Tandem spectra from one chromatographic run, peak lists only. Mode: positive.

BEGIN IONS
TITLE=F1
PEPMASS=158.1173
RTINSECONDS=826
141.9368 4
158.1172 100
END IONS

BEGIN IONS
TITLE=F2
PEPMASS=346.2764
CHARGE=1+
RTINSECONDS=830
75.0260 100
76.0254 2
89.0416 5
93.0366 9
107.0523 2
117.0728 16
230.2112 4
242.2296 6
286.2192 62
287.2217 6
304.2294 27
305.2321 4
318.2466 2
END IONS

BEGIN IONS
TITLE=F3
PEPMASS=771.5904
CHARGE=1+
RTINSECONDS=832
75.0259 6
149.0448 48
167.0553 6
286.2196 7
328.2664 13
360.2376 100
361.2387 16
END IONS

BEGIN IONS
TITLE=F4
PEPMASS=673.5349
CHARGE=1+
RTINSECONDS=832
75.0260 100
89.0418 3
93.0366 7
117.0728 30
286.2192 20
304.2299 9
328.2660 10
END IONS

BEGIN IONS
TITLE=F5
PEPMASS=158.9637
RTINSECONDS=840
66.0316 20
69.9909 24
75.0260 100
82.1045 27
90.9766 89
92.0525 34
118.0314 39
144.1745 22
150.0849 23
END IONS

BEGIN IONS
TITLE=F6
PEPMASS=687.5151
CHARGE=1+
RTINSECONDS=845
75.0260 100
89.0415 3
93.0364 3
117.0728 35
183.1745 4
226.1803 10
286.2194 12
300.1969 2
304.2310 3
328.2670 7
400.2338 2
END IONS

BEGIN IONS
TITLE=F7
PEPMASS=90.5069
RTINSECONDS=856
56.9650 100
60.1403 11
61.0071 20
67.3013 11
72.0805 33
75.2192 15
END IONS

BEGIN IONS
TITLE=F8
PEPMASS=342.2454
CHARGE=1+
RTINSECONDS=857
75.0260 100
90.9528 4
102.9917 5
117.0729 11
207.8026 5
213.9474 5
301.1408 35
END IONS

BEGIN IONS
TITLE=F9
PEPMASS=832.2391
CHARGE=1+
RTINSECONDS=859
73.0467 82
149.0446 61
221.0840 100
222.0847 7
225.0428 29
239.0951 25
268.9786 28
281.0504 94
282.0515 7
285.0092 40
292.3591 6
299.0611 45
341.0164 21
344.9732 6
355.0697 66
356.0694 8
359.0279 8
529.5274 6
END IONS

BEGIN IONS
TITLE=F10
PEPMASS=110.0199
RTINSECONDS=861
56.9649 11
61.0072 19
68.9932 27
70.0124 21
71.9400 42
72.9370 91
74.9372 6
77.9986 100
78.9988 51
79.0176 7
82.9962 22
83.9965 10
87.0039 53
88.0040 85
90.9473 9
97.9531 6
97.9686 6
98.9612 9
END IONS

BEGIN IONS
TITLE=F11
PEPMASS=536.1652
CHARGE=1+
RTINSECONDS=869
54.9599 5
63.9663 5
73.0465 11
148.1184 6
149.0447 50
153.0181 98
171.0293 6
221.0833 9
281.0503 100
297.0580 7
299.0600 44
413.0797 7
472.2415 8
472.3093 8
END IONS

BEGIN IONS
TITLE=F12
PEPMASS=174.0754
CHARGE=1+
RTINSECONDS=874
72.9369 2
80.9925 5
84.9596 11
104.0084 24
106.0024 3
109.1012 3
113.9634 17
115.0077 5
122.0190 22
130.9661 8
131.9299 5
132.0033 100
133.0070 11
133.9266 12
141.9582 7
150.0139 12
154.0744 2
174.0766 5
END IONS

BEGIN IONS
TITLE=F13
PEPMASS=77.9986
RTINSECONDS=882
61.0105 39
62.9453 6
63.9978 100
END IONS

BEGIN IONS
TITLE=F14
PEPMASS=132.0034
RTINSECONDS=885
72.9371 100
73.0647 10
75.0260 21
78.9989 32
79.9966 17
83.9965 4
87.0441 5
88.0042 37
89.0019 19
90.9477 9
95.0119 5
98.9614 6
105.0700 4
113.9636 99
114.9651 12
115.9640 71
117.9594 32
127.9792 8
END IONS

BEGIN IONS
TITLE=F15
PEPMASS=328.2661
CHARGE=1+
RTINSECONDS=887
75.0260 100
89.0414 4
93.0363 9
98.9840 54
117.0729 15
145.0650 3
153.0178 13
172.8614 4
190.8724 33
208.8824 31
218.8669 46
236.8775 32
245.8654 4
246.8619 93
263.8755 4
264.8727 40
286.2189 14
304.2307 7
END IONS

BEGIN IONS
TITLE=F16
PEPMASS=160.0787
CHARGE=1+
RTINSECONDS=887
55.9344 3
56.9424 8
72.9370 12
75.0260 15
92.0525 11
96.9608 3
97.9688 20
113.9636 100
114.0912 3
114.9649 3
117.9595 4
118.0318 24
119.9570 3
127.9792 6
128.9506 3
133.0647 10
136.0423 5
141.9586 11
END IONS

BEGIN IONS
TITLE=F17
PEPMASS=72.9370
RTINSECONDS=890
50.2449 92
50.9269 93
57.8907 100
END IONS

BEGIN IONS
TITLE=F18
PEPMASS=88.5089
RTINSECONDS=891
56.9650 15
61.0285 100
70.0650 71
72.0442 32
END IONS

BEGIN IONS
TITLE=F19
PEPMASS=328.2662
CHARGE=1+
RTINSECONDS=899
75.0259 100
76.0253 2
89.0415 2
93.0363 8
98.9840 52
117.0728 12
153.0183 4
172.8615 3
190.8720 22
208.8832 15
218.8670 29
226.8929 3
236.8772 17
246.8618 63
246.8861 3
264.8724 24
286.2177 16
304.2304 4
END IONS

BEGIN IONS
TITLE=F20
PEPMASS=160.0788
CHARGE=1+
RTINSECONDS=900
55.9344 4
56.9424 9
72.9370 13
74.0420 4
75.0259 20
90.9474 3
92.0524 13
96.9607 5
97.9686 21
113.9635 100
114.0912 3
117.9593 3
118.0316 26
127.9789 6
128.9506 4
133.0645 11
136.0420 5
141.9583 10
END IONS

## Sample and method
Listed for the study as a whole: Aspergillaceae sp., Meruliaceae sp.
MS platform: Q Exactive Plus
Sample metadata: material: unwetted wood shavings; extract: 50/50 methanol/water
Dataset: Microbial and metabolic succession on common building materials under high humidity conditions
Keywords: metabolomics, built environment, wood
Repository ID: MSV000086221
